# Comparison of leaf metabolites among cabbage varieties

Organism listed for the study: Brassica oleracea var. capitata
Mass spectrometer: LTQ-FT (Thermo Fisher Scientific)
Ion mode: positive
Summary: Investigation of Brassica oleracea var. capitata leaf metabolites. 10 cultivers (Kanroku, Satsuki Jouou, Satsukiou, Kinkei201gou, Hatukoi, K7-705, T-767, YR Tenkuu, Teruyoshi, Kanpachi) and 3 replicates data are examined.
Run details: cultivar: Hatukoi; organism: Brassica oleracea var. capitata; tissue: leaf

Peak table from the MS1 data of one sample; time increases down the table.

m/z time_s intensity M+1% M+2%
381.035 2981 4.6e4 - -
769.487 2981 4.5e4 45 -
308.000 2981 3.4e4 - -
785.460 2981 1.3e4 - -
1139.587 2981 1.0e4 - -
585.472 2981 8.5e3 - -
1356.783 2982 2.3e4 - -
1316.744 2982 1.3e4 - -
641.271 2982 1.1e4 - -
778.549 2982 1.1e4 - -
608.268 2982 1.0e4 - -
235.165 2982 7.6e3 - -
309.997 2984 2.8e4 - -
782.570 2984 1.8e4 - -
249.206 2984 1.1e4 - -
1318.757 2984 1.1e4 - -
1082.493 2984 9.3e3 - -
1140.862 2986 1.3e4 - -
1122.536 2986 1.2e4 - -
1134.747 2986 1.2e4 - -
336.326 2986 1.1e4 - -
1102.636 2986 9.2e3 - -
810.939 2988 1.1e4 - -
1125.763 2990 8.3e3 - -
826.561 2990 7.7e3 - -
1115.849 2991 1.7e4 - -
1140.578 2991 1.1e4 - -
235.186 2993 1.2e4 - -
308.000 2995 3.3e4 - -
1101.615 2995 1.6e4 - -
599.409 2995 1.3e4 - -
311.995 2995 1.2e4 - -
711.463 2995 8.5e3 - -
556.442 2997 1.5e4 - -
609.293 2998 2.6e4 - -
1315.740 2998 1.6e4 - -
1119.767 2998 9.9e3 - -
382.029 3000 3.0e4 - -
615.405 3000 1.6e4 - -
610.211 3000 1.1e4 - -
1125.726 3000 1.1e4 - -
1119.800 3000 8.0e3 - -
1317.755 3002 1.1e4 - -
269.814 3004 1.1e4 - -
1220.779 3004 9.9e3 - -
1152.651 3004 9.7e3 - -
829.580 3004 8.7e3 - -
1140.738 3004 7.8e3 - -
1116.862 3005 1.1e4 - -
1127.692 3005 9.3e3 - -
727.509 3005 7.7e3 - -
723.436 3007 1.0e4 - -
717.527 3007 9.2e3 - -
1140.589 3007 8.7e3 - -
309.997 3009 3.1e4 - -
512.416 3009 2.1e4 - -
609.270 3009 1.5e4 - -
825.548 3011 1.1e4 - -
699.496 3013 1.0e4 - -
1123.506 3013 9.3e3 - -
802.560 3015 3.2e4 - -
1101.612 3015 1.5e4 - -
732.483 3016 1.7e4 - -
378.049 3016 9.7e3 - -
381.036 3018 4.6e4 - -
309.998 3018 3.1e4 - -
376.021 3018 2.4e4 - -
919.655 3018 1.1e4 - -
733.503 3018 9.4e3 - -
1123.795 3018 8.2e3 - -
1340.838 3020 1.6e4 82 -
1125.618 3020 1.0e4 - -
249.206 3020 1.0e4 - -
537.149 3020 8.8e3 - -
1417.039 3022 1.4e4 117 -
379.046 3022 1.2e4 - -
1140.578 3022 1.1e4 - -
1101.769 3022 1.0e4 - -
468.390 3023 2.3e4 - -
470.357 3023 1.3e4 - -
1443.053 3023 1.1e4 - -
381.035 3025 5.0e4 - -
308.000 3025 3.9e4 - -
732.500 3025 2.2e4 - -
1464.122 3025 2.0e4 92 -
1176.697 3025 1.7e4 - -
1146.755 3025 1.3e4 - -
804.577 3025 1.2e4 - -
754.545 3025 1.1e4 - -
826.561 3025 9.5e3 - -
1141.864 3025 9.3e3 - -
570.510 3025 9.0e3 - -
1321.780 3025 8.9e3 - -
810.437 3027 8.2e3 103 -
382.029 3029 3.4e4 - -
1083.688 3031 4.1e4 - -
752.540 3031 1.2e4 - -
223.503 3031 8.9e3 - -
1083.660 3031 8.2e3 - -
311.995 3032 1.2e4 - -
